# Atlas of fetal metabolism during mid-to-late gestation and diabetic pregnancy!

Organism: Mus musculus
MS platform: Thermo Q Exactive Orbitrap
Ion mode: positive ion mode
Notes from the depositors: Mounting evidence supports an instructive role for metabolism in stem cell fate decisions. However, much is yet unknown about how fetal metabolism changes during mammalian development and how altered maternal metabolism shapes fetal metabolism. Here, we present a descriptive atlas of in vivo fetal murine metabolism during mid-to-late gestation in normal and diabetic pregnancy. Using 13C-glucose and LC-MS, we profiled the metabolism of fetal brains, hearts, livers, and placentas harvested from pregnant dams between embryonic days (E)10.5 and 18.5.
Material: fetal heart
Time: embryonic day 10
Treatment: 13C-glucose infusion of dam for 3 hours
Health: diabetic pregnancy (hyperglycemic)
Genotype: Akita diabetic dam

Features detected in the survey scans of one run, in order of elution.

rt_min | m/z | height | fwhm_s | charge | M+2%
3.42 | 220.0741 | 2.5e4 | 39 | - | -
3.42 | 391.9608 | 2.0e4 | 61 | - | -
3.42 | 223.1084 | 1.9e4 | 39 | - | -
3.42 | 245.0592 | 1.8e4 | 48 | - | -
3.42 | 156.0770 | 1.6e4 | 26 | - | -
3.42 | 212.0787 | 1.5e4 | 16 | - | -
3.42 | 304.2484 | 1.5e4 | 64 | - | -
3.42 | 226.1075 | 1.4e4 | 32 | - | -
3.42 | 288.1807 | 1.4e4 | 19 | - | -
3.47 | 479.1925 | 1.6e5 | 48 | 1 | -
3.47 | 200.1648 | 9.4e4 | 38 | - | -
3.47 | 258.1087 | 9.2e4 | 45 | - | -
3.47 | 269.1013 | 5.9e4 | 45 | - | -
3.47 | 273.1209 | 5.3e4 | 42 | - | -
3.47 | 246.1146 | 5.2e4 | 51 | - | -
3.47 | 212.0116 | 3.9e4 | 38 | - | -
3.47 | 234.1510 | 3.4e4 | 51 | - | -
3.47 | 220.2029 | 3.4e4 | 16 | - | -
3.47 | 118.0503 | 3.2e4 | 42 | - | -
3.47 | 165.0864 | 2.9e4 | 45 | - | -
3.47 | 268.1191 | 2.8e4 | 32 | - | -
3.47 | 165.1138 | 2.6e4 | 181 | - | -
3.47 | 158.0427 | 2.2e4 | 22 | - | -
3.47 | 261.0289 | 2.1e4 | 51 | - | -
3.52 | 202.1077 | 1.9e5 | 64 | - | -
3.52 | 258.0740 | 6.8e4 | 54 | - | -
3.52 | 97.0403 | 6.8e4 | 32 | - | -
3.52 | 220.1093 | 6.2e4 | 48 | - | -
3.52 | 156.0293 | 4.4e4 | 39 | - | -
3.52 | 191.0488 | 3.6e4 | 45 | - | -
3.52 | 372.0780 | 3.2e4 | 42 | - | -
3.52 | 242.1129 | 2.8e4 | 45 | - | -
3.52 | 272.2779 | 2.1e4 | 42 | - | -
3.52 | 118.0690 | 1.5e4 | 36 | - | -
3.52 | 257.1132 | 1.4e4 | 32 | - | -
3.57 | 276.1808 | 9.3e4 | 86 | 1 | -
3.57 | 156.0405 | 6.0e4 | 29 | - | -
3.57 | 220.0309 | 4.6e4 | 48 | - | -
3.57 | 203.0919 | 2.3e4 | 48 | - | -
3.57 | 115.1234 | 2.1e4 | 92 | - | -
